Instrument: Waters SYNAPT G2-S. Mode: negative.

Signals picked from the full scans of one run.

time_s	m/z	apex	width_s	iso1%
687	147.067	3.2e2	24	-
688	120.056	3.5e2	8	-
688	205.976	3.2e2	9	-
689	836.572	9.1e2	8	-
689	398.219	3.4e2	8	-
689	124.944	2.9e2	14	-
690	397.221	3.5e3	9	20
690	131.035	3.9e2	13	-
691	389.158	2.8e2	9	-
692	321.171	2.8e3	13	-
692	411.216	5.3e2	5	-
692	130.040	4.3e2	14	-
694	323.186	1.1e3	9	-
694	399.187	4.1e2	10	-
694	165.978	2.5e2	13	-
695	489.209	6.6e2	11	-
695	377.136	2.6e2	5	-
696	361.162	1.2e3	9	18
696	205.978	3.8e2	16	-
697	441.246	1.8e3	10	28
698	198.945	2.6e2	13	-
699	295.182	5.2e2	11	-
699	465.298	2.9e2	15	-
700	228.978	2.6e2	19	-
701	485.272	1.1e3	10	-
702	529.061	4.1e2	11	-
702	204.980	3.1e2	15	-
702	383.189	2.5e2	11	-
703	836.553	2.9e2	18	-
703	200.985	2.8e2	66	-
703	595.279	2.6e2	20	-
705	486.273	3.5e2	10	-
706	529.298	8.5e2	10	29
706	417.174	2.9e2	8	-
706	395.123	2.8e2	24	-
706	411.343	2.7e2	8	-
706	296.945	2.4e2	23	-
707	573.326	3.6e2	10	-
708	367.211	8.0e2	8	28
709	379.152	1.4e3	21	-
709	417.177	4.8e2	11	-
709	178.050	2.8e2	27	-
710	183.010	6.3e2	11	-
710	640.614	3.5e2	9	-
711	323.164	3.4e2	5	-
711	348.996	2.5e2	17	-
714	836.568	4.6e2	19	-
714	248.958	3.0e2	28	-
716	415.220	5.6e2	46	-
717	411.236	4.5e2	9	-
718	405.187	3.6e2	7	-
718	551.037	2.4e2	14	-
720	483.269	3.0e2	13	-
721	168.002	3.6e2	9	-
721	391.221	3.1e2	32	-
722	307.192	1.4e3	14	23
723	313.173	2.5e2	5	-
725	106.040	4.0e2	28	-
725	695.536	3.5e2	14	-
725	205.013	2.7e2	17	-
725	391.216	2.4e2	11	-
727	353.140	2.8e2	16	-
728	189.038	6.9e2	49	-
729	100.933	4.9e2	19	-
729	770.497	3.0e2	20	-
729	209.078	2.4e2	13	-
730	130.040	3.9e2	10	-
730	455.262	3.2e2	8	48
731	133.051	2.4e2	14	-
733	307.193	2.9e2	8	-
735	381.227	2.8e3	11	23
736	206.478	3.1e2	8	-
739	157.051	2.5e2	16	-
740	771.505	2.8e2	26	-
741	151.012	3.4e2	18	-
742	205.011	2.6e2	11	-
743	252.039	2.5e2	8	-
745	183.010	5.0e2	10	-
746	283.985	2.4e2	6	-
747	393.167	9.0e2	24	-
747	415.224	2.7e2	12	-
747	409.142	2.4e2	24	-
748	425.253	1.4e3	10	19
748	351.218	4.5e2	10	-
748	431.194	3.0e2	18	-
748	397.220	2.9e2	18	-
750	327.177	8.5e2	17	-
750	353.033	3.7e2	10	-
750	204.030	2.5e2	15	-
751	353.139	3.2e2	35	-
752	327.188	4.1e2	26	-
752	205.012	3.4e2	39	-
752	440.950	3.2e2	9	-
753	425.359	8.6e2	5	-
753	381.170	2.7e2	18	-
753	218.011	2.6e2	8	-
753	433.230	2.4e2	38	-
754	321.207	2.4e3	12	23
754	525.028	2.7e2	12	-
754	279.162	2.5e2	30	-
754	439.953	2.4e2	23	-
755	770.504	2.5e2	11	-
756	215.001	2.8e2	30	-
759	120.056	3.0e2	19	-
759	136.890	2.4e2	7	-
760	180.971	2.5e2	8	-
762	469.278	5.2e2	12	31
762	349.201	4.0e2	11	-
762	296.945	2.7e2	26	-
763	362.234	2.6e2	24	-
763	218.012	2.4e2	18	-
766	439.248	2.8e2	5	-
767	187.097	3.7e2	6	-
769	370.960	2.8e2	23	-
769	294.180	2.5e2	15	-
770	200.991	6.3e2	7	-
770	337.203	3.3e2	10	-
770	395.241	3.1e2	11	-
772	808.546	3.4e2	14	-
774	228.978	2.6e2	17	-
774	269.043	2.5e2	22	-
775	860.573	2.7e2	24	-
776	209.079	2.7e2	12	-
776	145.052	2.4e2	9	-
777	200.994	8.2e2	16	-
778	200.998	3.9e2	10	-
779	157.051	2.8e2	15	-
781	681.520	3.5e2	10	-
783	205.013	3.8e2	9	-
783	439.375	3.3e2	9	-
783	407.185	3.2e2	14	-
784	283.985	2.7e2	21	-
786	365.233	4.4e2	11	-
786	337.201	3.4e2	7	-
786	481.420	3.0e2	8	-
789	341.194	3.7e2	12	-
789	168.002	2.9e2	8	-
792	178.049	2.4e2	15	-
795	397.223	2.7e2	31	-
796	279.160	3.5e2	13	-
796	407.182	2.6e2	14	-
798	116.928	1.4e3	8	-
798	135.970	4.6e2	5	-
798	266.149	3.8e2	15	-
798	297.150	3.1e2	6	-
798	146.964	2.8e2	4	-
799	335.019	4.2e3	4	-
799	199.005	4.1e3	5	-
799	253.048	3.7e3	4	-
799	206.984	3.6e3	3	-
799	268.035	3.2e3	3	-
799	231.013	3.0e3	3	-
799	434.940	2.7e3	4	15
799	218.995	2.7e3	4	-
799	529.056	2.7e3	4	30
799	418.021	2.6e3	3	-
799	450.915	2.5e3	3	22
799	352.021	2.5e3	3	-
799	258.989	2.5e3	5	16
799	401.998	2.4e3	3	-
799	215.000	2.2e3	3	-
799	269.042	2.2e3	3	-
799	369.024	2.2e3	3	-
799	228.008	1.9e3	3	-
799	351.014	1.9e3	3	-
799	436.955	1.8e3	3	-
799	121.029	1.8e3	5	-
799	176.011	1.6e3	3	-
799	351.050	1.6e3	3	-
799	452.928	1.5e3	3	-
799	450.934	1.4e3	3	-
799	354.985	1.3e3	3	-
799	222.979	1.1e3	3	-
799	273.073	1.0e3	6	-
799	370.959	1.0e3	3	-
799	452.986	9.6e2	3	-
799	280.970	9.6e2	5	-
799	466.909	9.3e2	3	-
799	168.014	9.2e2	3	-
799	358.995	8.8e2	3	-
799	175.003	8.4e2	4	-
799	255.065	7.7e2	3	-
799	257.078	7.4e2	4	-
799	137.024	7.0e2	3	-
799	119.049	6.9e2	3	-
799	230.995	6.2e2	3	-
799	378.005	6.0e2	3	-
799	248.970	6.0e2	3	-
799	370.979	6.0e2	3	-
799	483.267	5.8e2	6	-
799	168.988	5.6e2	6	-
799	244.002	5.6e2	3	-
799	525.027	4.7e2	3	-
799	245.011	4.2e2	3	-
799	218.011	4.2e2	4	-
799	306.918	3.7e2	10	-
799	216.852	3.5e2	3	-
800	305.965	8.4e2	3	-
800	599.307	4.2e2	4	-
800	228.977	4.0e2	6	-
800	171.957	3.9e2	5	-
800	102.957	3.8e2	4	-
801	595.278	7.7e2	6	-
801	571.279	5.5e2	4	-
802	301.154	3.3e2	12	-
803	130.965	4.3e3	11	-
803	322.883	2.6e3	6	-
803	452.838	1.3e3	6	-
803	308.903	3.1e2	7	-
804	146.960	1.2e3	14	-
804	310.869	3.8e2	5	-
804	102.970	3.5e2	8	-
806	955.433	3.0e2	10	-
807	200.879	2.7e2	12	-
807	294.883	2.6e2	4	-
807	955.441	2.6e2	8	-
808	525.025	4.0e2	10	-
808	178.948	2.7e2	11	-
810	529.058	1.7e3	9	31
810	116.928	1.1e3	6	-
811	205.977	9.6e2	7	-
811	164.926	5.4e2	10	-
811	165.999	4.9e2	7	-
811	199.006	3.1e2	7	-
812	321.040	2.0e3	7	18
812	422.976	1.0e3	7	-
812	207.992	7.9e2	6	-
812	400.994	5.7e2	5	-
812	173.995	4.9e2	6	-
812	310.865	4.0e2	9	-
812	333.004	4.0e2	8	-
812	160.017	3.6e2	7	-
812	121.029	2.9e2	8	-
812	283.983	2.5e2	7	-
812	252.040	2.5e2	5	-
813	411.972	8.4e2	15	-
813	258.989	8.3e2	12	-
813	215.990	3.4e2	7	-
813	200.985	3.4e2	8	-
813	170.883	2.9e2	7	-
814	162.838	5.8e2	6	-
814	160.841	5.5e2	6	-
814	337.036	4.6e2	7	-
814	208.896	4.5e2	6	-
814	296.614	3.1e2	6	-
814	353.026	2.5e2	7	-
815	186.855	7.9e2	6	-
815	310.854	4.2e2	6	-
815	136.909	3.2e2	8	-
815	180.899	3.1e2	7	-
815	320.031	3.0e2	11	-
816	188.853	3.7e2	14	-
816	343.910	2.8e2	14	-
817	320.882	1.2e3	13	-
817	194.904	8.8e2	15	-
817	182.920	7.7e2	9	-
817	276.895	4.4e2	3	-
817	116.929	3.4e2	8	-
817	278.852	3.2e2	8	-
817	324.860	2.9e2	17	-
818	180.922	6.9e2	17	-
818	338.856	3.8e2	10	-
818	466.811	2.7e2	11	-
818	292.865	2.4e2	9	-
819	102.948	9.7e2	15	-
819	228.954	5.2e2	6	-
820	340.831	7.6e2	14	-
820	246.864	3.6e2	9	-
822	228.977	1.1e3	23	-
822	336.855	1.0e3	12	18
822	262.856	4.4e2	12	-
822	166.909	3.9e2	12	-
822	408.784	3.1e2	9	-
822	408.813	2.4e2	11	-
823	190.927	2.2e3	14	13
823	146.938	1.4e3	17	-
823	150.914	7.2e2	15	-
823	148.900	3.5e2	10	-
823	414.740	2.8e2	10	-
824	342.811	1.7e3	14	-
824	298.822	9.6e2	14	-
824	346.787	4.2e2	7	-
824	234.909	3.1e2	22	-
824	217.858	2.7e2	16	-
824	294.827	2.7e2	17	-
824	562.685	2.6e2	11	-
824	304.778	2.5e2	14	-
825	230.975	4.9e2	21	-
825	410.795	3.3e2	11	-
825	562.677	2.7e2	10	-
825	308.860	2.6e2	10	-
826	152.894	4.1e3	24	-
826	154.891	4.9e2	8	-
826	263.864	3.4e2	14	-
827	326.839	8.2e2	16	-
827	307.853	5.5e2	13	-
827	240.908	4.4e2	17	-
827	282.850	4.4e2	15	-
827	150.899	3.3e2	22	-
827	220.881	2.9e2	12	-
827	226.916	2.6e2	15	-
827	235.924	2.5e2	19	-
827	414.767	2.4e2	13	-
827	194.887	2.4e2	14	-
827	296.828	2.4e2	19	-
828	348.768	7.1e2	13	-
828	338.813	3.0e2	17	-
828	631.173	2.8e2	8	-
829	196.883	2.7e3	23	10
829	332.796	6.9e2	10	-
829	416.754	5.3e2	10	-
829	400.728	3.8e2	16	-
829	320.773	2.9e2	17	-
829	344.811	2.8e2	6	-
830	168.889	2.5e3	23	6
830	264.870	4.8e2	22	-
830	154.895	3.2e2	21	-
830	166.893	2.4e2	27	-
831	270.826	2.4e3	29	-
831	286.801	4.0e2	14	-
831	393.764	2.5e2	16	-
831	346.791	2.4e2	5	-
834	248.845	2.5e3	33	-
834	136.922	3.3e2	31	-
835	250.843	4.9e2	17	-
835	391.780	2.7e2	8	-
835	195.888	2.6e2	4	-
836	145.930	6.6e2	28	-
836	151.886	3.7e2	15	-
837	243.842	3.9e2	6	-
837	390.774	3.5e2	22	-
837	226.917	3.3e2	10	-
841	272.824	5.7e2	21	-
842	368.791	8.4e2	33	-
843	152.916	5.6e2	36	-
843	271.834	3.3e2	6	-
843	153.901	2.5e2	15	-
845	346.810	1.5e3	39	-
845	365.804	3.5e2	37	-
845	374.801	3.1e2	13	-
845	322.841	2.5e2	9	-
846	101.940	2.8e2	20	-
846	179.881	2.7e2	18	-
846	488.740	2.4e2	28	-
847	348.806	4.5e2	28	-
847	133.930	3.1e2	5	-
847	377.792	2.7e2	8	-
847	347.806	2.4e2	12	-
848	249.833	4.2e2	19	-
848	326.841	2.5e2	6	-
848	497.687	2.4e2	11	-
849	250.845	4.2e2	13	-
850	400.730	2.7e2	11	-
850	249.843	2.6e2	7	-
850	167.881	2.4e2	25	-
850	291.863	2.4e2	26	-
853	389.766	7.3e2	39	-
853	197.891	5.1e2	46	-
853	384.756	2.8e2	30	-
854	272.826	4.6e2	29	-
854	370.790	2.4e2	34	-
857	374.805	3.3e2	5	-
857	332.829	2.6e2	8	-
858	332.835	5.3e2	19	-
860	218.884	2.8e2	22	-
861	332.797	3.2e2	7	-
862	488.737	2.7e2	12	-
863	245.841	3.7e2	21	-
863	348.813	2.4e2	15	-
864	250.844	3.3e2	15	-
865	472.770	2.7e2	5	-
866	367.784	1.0e3	17	-
866	466.757	3.3e2	41	-
869	249.833	4.7e2	36	-
870	287.829	4.4e2	33	-
877	374.806	3.2e2	6	-
877	249.831	3.2e2	13	-
880	472.769	2.6e2	7	-
883	250.841	3.0e2	10	-
884	248.898	4.2e2	20	-
886	116.929	2.4e2	8	-
888	218.906	3.4e2	11	-
